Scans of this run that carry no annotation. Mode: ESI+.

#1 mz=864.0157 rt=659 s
mz 563.537 intens 55
mz 564.540 intens 100
mz 566.555 intens 3
mz 575.498 intens 2
mz 576.503 intens 3
mz 577.516 intens 7
mz 578.519 intens 13
mz 589.553 intens 24
mz 590.556 intens 54
mz 591.568 intens 7
mz 592.571 intens 17
mz 603.532 intens 5
mz 604.535 intens 10
mz 846.793 intens 21

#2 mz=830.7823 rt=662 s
mz 184.074 intens 17
mz 533.526 intens 38
mz 535.539 intens 8
mz 557.519 intens 4
mz 559.544 intens 30
mz 650.637 intens 4
mz 668.665 intens 4
mz 689.643 intens 53
mz 715.651 intens 9
mz 715.680 intens 5
mz 731.576 intens 3
mz 812.690 intens 10
mz 813.758 intens 6
mz 830.786 intens 100

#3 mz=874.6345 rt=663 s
mz 184.073 intens 12
mz 185.077 intens 2
mz 265.253 intens 2
mz 339.287 intens 2
mz 574.490 intens 2
mz 575.501 intens 100
mz 576.503 intens 3
mz 577.515 intens 32
mz 601.516 intens 37
mz 602.519 intens 2
mz 603.532 intens 50
mz 617.545 intens 3
mz 689.641 intens 68
mz 857.750 intens 10

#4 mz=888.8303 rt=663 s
mz 561.519 intens 3
mz 563.538 intens 2
mz 573.487 intens 5
mz 575.500 intens 2
mz 587.538 intens 3
mz 589.553 intens 100
mz 591.567 intens 70
mz 601.516 intens 11
mz 603.532 intens 13
mz 615.566 intens 4
mz 617.584 intens 25
mz 703.653 intens 2
mz 871.808 intens 23
mz 888.827 intens 69

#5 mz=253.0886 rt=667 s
mz 59.064 intens 52
mz 88.938 intens 3
mz 114.953 intens 3
mz 116.969 intens 81
mz 134.979 intens 8
mz 152.990 intens 3
mz 193.004 intens 2
mz 195.037 intens 100
mz 253.090 intens 11

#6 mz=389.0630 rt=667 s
mz 116.969 intens 28
mz 134.979 intens 4
mz 152.989 intens 2
mz 195.036 intens 100
mz 329.006 intens 1
mz 371.053 intens 17
mz 389.064 intens 6

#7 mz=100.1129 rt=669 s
mz 53.042 intens 4
mz 54.893 intens 2
mz 55.058 intens 100
mz 83.087 intens 70
mz 100.113 intens 54

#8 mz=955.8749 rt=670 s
mz 59.065 intens 4
mz 100.114 intens 4
mz 184.071 intens 24
mz 185.076 intens 3
mz 599.496 intens 3
mz 599.511 intens 5
mz 601.536 intens 4
mz 760.580 intens 19
mz 761.583 intens 100
mz 761.639 intens 2
mz 895.560 intens 2
mz 895.662 intens 2
mz 895.702 intens 3
mz 952.764 intens 4

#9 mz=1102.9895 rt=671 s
mz 547.469 intens 9
mz 549.481 intens 14
mz 551.501 intens 5
mz 573.483 intens 8
mz 575.501 intens 25
mz 577.514 intens 18
mz 601.516 intens 3
mz 687.624 intens 2
mz 803.708 intens 6
mz 829.720 intens 22
mz 831.741 intens 3
mz 908.771 intens 4
mz 1085.966 intens 4
mz 1102.985 intens 100

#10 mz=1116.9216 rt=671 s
mz 339.289 intens 24
mz 392.291 intens 10
mz 480.307 intens 37
mz 549.477 intens 2
mz 563.491 intens 1
mz 575.501 intens 2
mz 577.518 intens 3
mz 589.517 intens 1
mz 712.553 intens 1
mz 730.571 intens 100
mz 817.721 intens 3
mz 843.742 intens 3
mz 845.754 intens 2
mz 922.719 intens 2

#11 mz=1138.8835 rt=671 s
mz 164.008 intens 1
mz 195.034 intens 1
mz 339.291 intens 2
mz 414.273 intens 2
mz 459.245 intens 9
mz 500.682 intens 1
mz 502.288 intens 100
mz 503.287 intens 1
mz 504.297 intens 1
mz 752.551 intens 69
mz 944.790 intens 1

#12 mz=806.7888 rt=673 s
mz 184.075 intens 5
mz 237.223 intens 2
mz 257.247 intens 2
mz 417.334 intens 2
mz 507.512 intens 14
mz 533.525 intens 71
mz 535.464 intens 2
mz 535.541 intens 64
mz 561.557 intens 16
mz 563.574 intens 4
mz 691.644 intens 27
mz 748.582 intens 2
mz 789.761 intens 5
mz 806.789 intens 100

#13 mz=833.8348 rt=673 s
mz 195.036 intens 14
mz 533.525 intens 38
mz 534.530 intens 74
mz 535.539 intens 47
mz 536.543 intens 91
mz 559.539 intens 27
mz 560.544 intens 63
mz 561.555 intens 45
mz 562.557 intens 100
mz 648.597 intens 4
mz 650.575 intens 6
mz 718.679 intens 9
mz 816.785 intens 8
mz 816.810 intens 4

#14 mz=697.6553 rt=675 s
mz 59.064 intens 43
mz 370.355 intens 5
mz 398.402 intens 21
mz 577.515 intens 100
mz 599.479 intens 68
mz 599.509 intens 95
mz 662.605 intens 6
mz 680.369 intens 12
mz 680.441 intens 19

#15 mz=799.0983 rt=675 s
mz 217.018 intens 59
mz 393.037 intens 3
mz 411.046 intens 100
mz 587.064 intens 4
mz 605.073 intens 32
mz 799.100 intens 14

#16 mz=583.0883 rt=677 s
mz 116.969 intens 7
mz 134.977 intens 2
mz 152.990 intens 1
mz 195.036 intens 100
mz 311.000 intens 2
mz 329.005 intens 5
mz 353.050 intens 2
mz 371.054 intens 78
mz 382.884 intens 1
mz 389.064 intens 39
mz 565.080 intens 13

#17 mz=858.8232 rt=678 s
mz 184.074 intens 44
mz 369.353 intens 2
mz 535.541 intens 3
mz 559.546 intens 34
mz 561.488 intens 3
mz 561.557 intens 50
mz 575.495 intens 3
mz 585.559 intens 4
mz 587.580 intens 12
mz 673.612 intens 3
mz 738.586 intens 2
mz 841.776 intens 4
mz 841.808 intens 6
mz 858.820 intens 100

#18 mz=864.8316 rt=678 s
mz 537.525 intens 3
mz 549.485 intens 7
mz 563.537 intens 14
mz 565.551 intens 60
mz 577.515 intens 13
mz 579.526 intens 3
mz 591.568 intens 100
mz 593.582 intens 33
mz 605.544 intens 2
mz 619.599 intens 11
mz 782.577 intens 2
mz 847.807 intens 18
mz 864.830 intens 76

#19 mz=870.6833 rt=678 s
mz 184.073 intens 12
mz 571.461 intens 1
mz 573.482 intens 5
mz 575.489 intens 1
mz 599.501 intens 3
mz 685.609 intens 2
mz 810.599 intens 1
mz 853.705 intens 1
mz 853.722 intens 1
mz 870.690 intens 100

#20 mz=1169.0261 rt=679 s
mz 575.497 intens 3
mz 587.502 intens 9
mz 589.514 intens 3
mz 601.513 intens 6
mz 603.531 intens 8
mz 613.511 intens 2
mz 615.531 intens 11
mz 782.601 intens 2
mz 851.753 intens 2
mz 869.754 intens 28
mz 871.774 intens 4
mz 895.771 intens 13
mz 897.789 intens 11
mz 1169.031 intens 100

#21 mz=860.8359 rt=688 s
mz 184.072 intens 1
mz 517.495 intens 3
mz 531.519 intens 1
mz 533.526 intens 4
mz 561.490 intens 1
mz 561.558 intens 73
mz 563.577 intens 15
mz 575.576 intens 3
mz 587.575 intens 10
mz 589.589 intens 37
mz 617.600 intens 1
mz 675.626 intens 13
mz 843.816 intens 4
mz 860.838 intens 100

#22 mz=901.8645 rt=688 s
mz 59.063 intens 4
mz 184.074 intens 14
mz 185.076 intens 2
mz 339.285 intens 2
mz 575.502 intens 2
mz 601.514 intens 50
mz 602.519 intens 100
mz 603.533 intens 23
mz 604.533 intens 47
mz 619.595 intens 2
mz 645.616 intens 2
mz 716.661 intens 4
mz 866.770 intens 2
mz 884.769 intens 17

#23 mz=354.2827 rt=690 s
mz 59.052 intens 9
mz 87.045 intens 6
mz 100.109 intens 2
mz 101.095 intens 2
mz 103.077 intens 47
mz 148.887 intens 3
mz 160.100 intens 2
mz 175.132 intens 29
mz 186.988 intens 5
mz 294.013 intens 2
mz 295.192 intens 3
mz 337.222 intens 2
mz 337.248 intens 4
mz 354.283 intens 100

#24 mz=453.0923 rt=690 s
mz 217.017 intens 34
mz 259.064 intens 100
mz 394.955 intens 1
mz 453.092 intens 30

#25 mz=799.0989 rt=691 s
mz 217.018 intens 60
mz 393.032 intens 3
mz 411.045 intens 100
mz 587.058 intens 4
mz 605.072 intens 29
mz 799.097 intens 17

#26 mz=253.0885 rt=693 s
mz 59.063 intens 46
mz 88.938 intens 3
mz 114.953 intens 3
mz 116.969 intens 77
mz 134.978 intens 7
mz 150.956 intens 1
mz 152.990 intens 2
mz 193.002 intens 2
mz 195.037 intens 100
mz 253.090 intens 11

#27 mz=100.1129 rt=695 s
mz 53.043 intens 5
mz 55.058 intens 100
mz 83.088 intens 65
mz 100.115 intens 46

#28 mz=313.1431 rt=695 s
mz 59.063 intens 7
mz 91.056 intens 56
mz 105.027 intens 6
mz 119.085 intens 8
mz 149.025 intens 100
mz 187.026 intens 7
mz 205.087 intens 29
mz 224.108 intens 6
mz 226.987 intens 10
mz 230.939 intens 6
mz 255.172 intens 6
mz 256.103 intens 14
mz 269.031 intens 22
mz 295.090 intens 13

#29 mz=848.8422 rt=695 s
mz 519.512 intens 6
mz 533.529 intens 13
mz 549.485 intens 76
mz 549.556 intens 33
mz 551.498 intens 11
mz 561.564 intens 5
mz 575.501 intens 100
mz 575.574 intens 31
mz 576.504 intens 6
mz 577.516 intens 66
mz 577.589 intens 39
mz 603.533 intens 16
mz 663.614 intens 13
mz 831.733 intens 5

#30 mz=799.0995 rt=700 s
mz 217.018 intens 60
mz 393.035 intens 3
mz 411.046 intens 100
mz 587.059 intens 4
mz 605.073 intens 32
mz 799.097 intens 20

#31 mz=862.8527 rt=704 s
mz 519.512 intens 6
mz 533.529 intens 9
mz 535.545 intens 3
mz 547.544 intens 6
mz 561.559 intens 3
mz 563.506 intens 3
mz 563.574 intens 31
mz 575.573 intens 5
mz 577.589 intens 3
mz 589.589 intens 22
mz 591.605 intens 40
mz 677.638 intens 2
mz 845.825 intens 2
mz 862.855 intens 100

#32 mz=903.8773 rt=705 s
mz 59.063 intens 2
mz 184.074 intens 1
mz 265.252 intens 1
mz 601.520 intens 2
mz 602.516 intens 3
mz 603.531 intens 52
mz 604.535 intens 100
mz 605.544 intens 2
mz 606.552 intens 3
mz 718.673 intens 2
mz 845.682 intens 4
mz 886.788 intens 5
mz 900.901 intens 1

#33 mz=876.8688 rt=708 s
mz 547.544 intens 3
mz 575.502 intens 5
mz 576.505 intens 7
mz 577.516 intens 100
mz 577.588 intens 6
mz 579.523 intens 2
mz 589.594 intens 3
mz 602.522 intens 3
mz 603.532 intens 58
mz 604.540 intens 3
mz 605.544 intens 5
mz 605.621 intens 5
mz 691.644 intens 16
mz 859.765 intens 3

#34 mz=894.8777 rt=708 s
mz 146.983 intens 3
mz 537.518 intens 8
mz 551.497 intens 3
mz 565.554 intens 18
mz 593.583 intens 23
mz 607.569 intens 3
mz 621.616 intens 100
mz 635.603 intens 4
mz 649.637 intens 4
mz 689.648 intens 6
mz 711.626 intens 37
mz 809.644 intens 4
mz 835.618 intens 51
mz 877.862 intens 11

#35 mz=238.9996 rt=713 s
mz 59.053 intens 4
mz 80.948 intens 5
mz 88.938 intens 5
mz 105.035 intens 19
mz 116.969 intens 63
mz 117.971 intens 22
mz 118.978 intens 6
mz 152.892 intens 4
mz 163.075 intens 37
mz 180.980 intens 9
mz 195.037 intens 12
mz 196.040 intens 22
mz 197.042 intens 55
mz 238.999 intens 100

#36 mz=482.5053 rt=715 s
mz 195.035 intens 3
mz 224.064 intens 1
mz 227.204 intens 1
mz 256.973 intens 1
mz 283.176 intens 3
mz 383.323 intens 2
mz 394.389 intens 3
mz 394.411 intens 2
mz 408.421 intens 10
mz 441.297 intens 2
mz 465.374 intens 1
mz 465.429 intens 4
mz 465.477 intens 13
mz 482.506 intens 100

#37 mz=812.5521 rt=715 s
mz 184.074 intens 22
mz 207.997 intens 42
mz 264.267 intens 19
mz 605.545 intens 19
mz 614.621 intens 5
mz 627.528 intens 45
mz 632.603 intens 8
mz 632.630 intens 27
mz 650.641 intens 10
mz 725.506 intens 17
mz 753.527 intens 10
mz 753.561 intens 9
mz 754.554 intens 8
mz 794.681 intens 100

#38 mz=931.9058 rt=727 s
mz 59.064 intens 8
mz 100.114 intens 4
mz 184.073 intens 15
mz 602.506 intens 3
mz 603.537 intens 9
mz 604.536 intens 17
mz 631.562 intens 13
mz 632.566 intens 26
mz 632.630 intens 4
mz 632.658 intens 2
mz 844.666 intens 8
mz 872.702 intens 7
mz 873.708 intens 100
mz 931.909 intens 84

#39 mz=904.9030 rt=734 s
mz 547.543 intens 7
mz 561.559 intens 34
mz 575.574 intens 13
mz 589.590 intens 12
mz 591.606 intens 7
mz 603.534 intens 33
mz 604.536 intens 53
mz 605.542 intens 97
mz 605.619 intens 36
mz 617.621 intens 6
mz 619.637 intens 7
mz 631.563 intens 6
mz 633.652 intens 12
mz 904.898 intens 100

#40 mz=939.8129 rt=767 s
mz 59.064 intens 5
mz 570.337 intens 2
mz 772.523 intens 3
mz 835.522 intens 2
mz 852.548 intens 4
mz 854.716 intens 6
mz 857.711 intens 2
mz 879.506 intens 2
mz 879.568 intens 2
mz 879.713 intens 4
mz 881.739 intens 6
mz 895.721 intens 3
mz 922.491 intens 2
mz 939.810 intens 100

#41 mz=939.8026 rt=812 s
mz 59.064 intens 4
mz 745.454 intens 3
mz 745.589 intens 1
mz 854.490 intens 1
mz 854.706 intens 1
mz 879.500 intens 2
mz 879.571 intens 2
mz 879.603 intens 1
mz 879.708 intens 1
mz 881.676 intens 3
mz 881.729 intens 1
mz 881.745 intens 1
mz 881.765 intens 3
mz 939.806 intens 100

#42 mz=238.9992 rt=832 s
mz 80.949 intens 4
mz 88.937 intens 5
mz 105.034 intens 14
mz 114.950 intens 3
mz 116.969 intens 41
mz 117.971 intens 16
mz 134.981 intens 3
mz 163.075 intens 19
mz 180.978 intens 6
mz 195.038 intens 5
mz 196.040 intens 15
mz 197.039 intens 38
mz 222.154 intens 3
mz 238.999 intens 100

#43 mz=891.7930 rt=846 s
mz 59.063 intens 6
mz 592.542 intens 2
mz 604.532 intens 2
mz 697.476 intens 2
mz 706.663 intens 3
mz 708.582 intens 1
mz 803.549 intens 2
mz 804.555 intens 21
mz 806.559 intens 1
mz 809.648 intens 5
mz 833.656 intens 2
mz 853.549 intens 1
mz 855.502 intens 1
mz 891.804 intens 100

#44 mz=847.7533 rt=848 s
mz 184.073 intens 3
mz 547.470 intens 2
mz 548.474 intens 2
mz 549.483 intens 1
mz 550.485 intens 1
mz 573.480 intens 1
mz 574.490 intens 2
mz 575.499 intens 3
mz 576.502 intens 6
mz 661.610 intens 8
mz 662.609 intens 100
mz 760.580 intens 2
mz 789.622 intens 5
mz 847.746 intens 19

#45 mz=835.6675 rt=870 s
mz 652.595 intens 10
mz 748.489 intens 5
mz 772.520 intens 2
mz 775.513 intens 1
mz 776.587 intens 18
mz 835.660 intens 100

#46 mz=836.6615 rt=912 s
mz 549.485 intens 1
mz 563.503 intens 1
mz 565.512 intens 1
mz 577.514 intens 1
mz 651.531 intens 4
mz 652.598 intens 2
mz 653.601 intens 9
mz 749.495 intens 3
mz 773.519 intens 2
mz 776.586 intens 1
mz 777.592 intens 17
mz 836.663 intens 100

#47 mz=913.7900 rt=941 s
mz 59.063 intens 5
mz 223.978 intens 1
mz 543.311 intens 6
mz 544.314 intens 4
mz 631.348 intens 4
mz 719.461 intens 1
mz 825.577 intens 3
mz 826.561 intens 30
mz 850.482 intens 8
mz 851.618 intens 2
mz 853.498 intens 3
mz 853.554 intens 8
mz 853.587 intens 3
mz 913.793 intens 100

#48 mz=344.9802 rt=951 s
mz 59.063 intens 9
mz 104.993 intens 23
mz 180.982 intens 7
mz 181.014 intens 34
mz 196.962 intens 3
mz 199.027 intens 4
mz 225.006 intens 3
mz 240.968 intens 3
mz 241.074 intens 5
mz 262.981 intens 100
mz 285.065 intens 3
mz 313.099 intens 2
mz 328.082 intens 46
mz 344.984 intens 85

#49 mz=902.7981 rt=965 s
mz 184.074 intens 2
mz 339.290 intens 1
mz 601.517 intens 3
mz 602.518 intens 3
mz 603.532 intens 69
mz 604.539 intens 1
mz 605.542 intens 3
mz 717.670 intens 12
mz 815.608 intens 1
mz 842.570 intens 1
mz 844.670 intens 6
mz 858.607 intens 1
mz 885.786 intens 2
mz 902.810 intens 100

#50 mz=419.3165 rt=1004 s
mz 71.087 intens 21
mz 85.103 intens 15
mz 127.148 intens 15
mz 149.023 intens 99
mz 195.036 intens 34
mz 217.018 intens 10
mz 275.164 intens 17
mz 293.175 intens 11
mz 299.014 intens 12
mz 314.983 intens 100
mz 358.954 intens 27
mz 384.325 intens 10
mz 402.344 intens 15
mz 419.316 intens 96

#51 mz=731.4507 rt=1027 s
mz 184.073 intens 22
mz 238.998 intens 6
mz 259.065 intens 5
mz 339.288 intens 16
mz 340.291 intens 15
mz 392.291 intens 8
mz 393.295 intens 6
mz 433.030 intens 10
mz 537.393 intens 4
mz 590.563 intens 4
mz 609.050 intens 3
mz 627.061 intens 3
mz 722.937 intens 4
mz 731.462 intens 100

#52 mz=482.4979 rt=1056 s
mz 133.085 intens 1
mz 195.037 intens 3
mz 196.040 intens 1
mz 283.175 intens 3
mz 317.948 intens 2
mz 374.968 intens 2
mz 394.403 intens 35
mz 408.422 intens 2
mz 411.428 intens 5
mz 422.253 intens 2
mz 441.295 intens 4
mz 465.380 intens 6
mz 465.474 intens 22
mz 482.502 intens 100

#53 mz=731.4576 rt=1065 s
mz 89.061 intens 4
mz 133.084 intens 5
mz 177.112 intens 3
mz 184.073 intens 9
mz 221.142 intens 2
mz 239.000 intens 2
mz 265.166 intens 2
mz 339.286 intens 3
mz 340.291 intens 5
mz 393.302 intens 2
mz 433.018 intens 3
mz 537.381 intens 2
mz 722.942 intens 10
mz 731.457 intens 100

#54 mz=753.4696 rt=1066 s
mz 89.060 intens 3
mz 133.087 intens 7
mz 177.112 intens 3
mz 221.141 intens 1
mz 265.162 intens 2
mz 455.007 intens 1
mz 570.524 intens 2
mz 594.830 intens 1
mz 633.579 intens 1
mz 649.017 intens 1
mz 655.556 intens 2
mz 694.514 intens 5
mz 744.953 intens 10
mz 753.469 intens 100

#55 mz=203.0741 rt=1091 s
mz 82.999 intens 77
mz 83.015 intens 10
mz 96.070 intens 9
mz 101.010 intens 100
mz 101.973 intens 17
mz 111.005 intens 33
mz 125.070 intens 15
mz 143.019 intens 25
mz 143.056 intens 87
mz 161.032 intens 15
mz 161.067 intens 18
mz 185.091 intens 14
mz 190.043 intens 10
mz 203.072 intens 50

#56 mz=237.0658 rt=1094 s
mz 88.938 intens 5
mz 92.933 intens 1
mz 98.976 intens 15
mz 114.951 intens 5
mz 116.968 intens 100
mz 118.984 intens 1
mz 134.979 intens 8
mz 152.988 intens 3
mz 158.997 intens 7
mz 159.034 intens 4
mz 177.038 intens 1
mz 195.036 intens 84
mz 219.017 intens 1
mz 219.054 intens 2

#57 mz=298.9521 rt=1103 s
mz 59.063 intens 22
mz 98.975 intens 46
mz 98.981 intens 24
mz 130.939 intens 97
mz 136.928 intens 22
mz 158.997 intens 60
mz 187.000 intens 78
mz 216.946 intens 65
mz 219.015 intens 33
mz 219.052 intens 21
mz 238.997 intens 21
mz 243.065 intens 43
mz 257.984 intens 28
mz 298.954 intens 100

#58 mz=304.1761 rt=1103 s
mz 69.035 intens 6
mz 98.974 intens 8
mz 99.015 intens 2
mz 111.115 intens 2
mz 113.060 intens 100
mz 140.040 intens 3
mz 158.963 intens 3
mz 199.168 intens 3
mz 202.973 intens 6
mz 244.040 intens 2
mz 262.980 intens 2
mz 263.016 intens 3
mz 287.145 intens 22
mz 304.174 intens 33

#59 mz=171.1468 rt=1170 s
mz 55.057 intens 16
mz 72.046 intens 27
mz 81.046 intens 1
mz 83.087 intens 3
mz 89.072 intens 15
mz 94.063 intens 2
mz 128.065 intens 2
mz 153.091 intens 3
mz 171.150 intens 100

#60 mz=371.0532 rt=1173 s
mz 59.063 intens 54
mz 116.968 intens 39
mz 148.886 intens 6
mz 195.036 intens 74
mz 232.983 intens 18
mz 250.995 intens 8
mz 268.264 intens 23
mz 292.872 intens 9
mz 293.004 intens 15
mz 310.902 intens 8
mz 310.998 intens 11
mz 329.010 intens 19
mz 353.030 intens 5
mz 371.053 intens 100

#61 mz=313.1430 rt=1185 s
mz 59.064 intens 4
mz 91.056 intens 99
mz 118.087 intens 14
mz 119.089 intens 10
mz 149.024 intens 100
mz 200.131 intens 4
mz 205.087 intens 27
mz 228.907 intens 9
mz 239.071 intens 9
mz 271.944 intens 12
mz 278.222 intens 8
mz 296.191 intens 13
mz 296.230 intens 5
mz 313.144 intens 24

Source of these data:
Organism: Mus musculus
Material: sciatic nerve
Genotype: wild type
Strain: BKS (C57BLKS/J)
Time: 36 weeks of age
Treatment: control diet
Method: QTOF positive mode
Dataset: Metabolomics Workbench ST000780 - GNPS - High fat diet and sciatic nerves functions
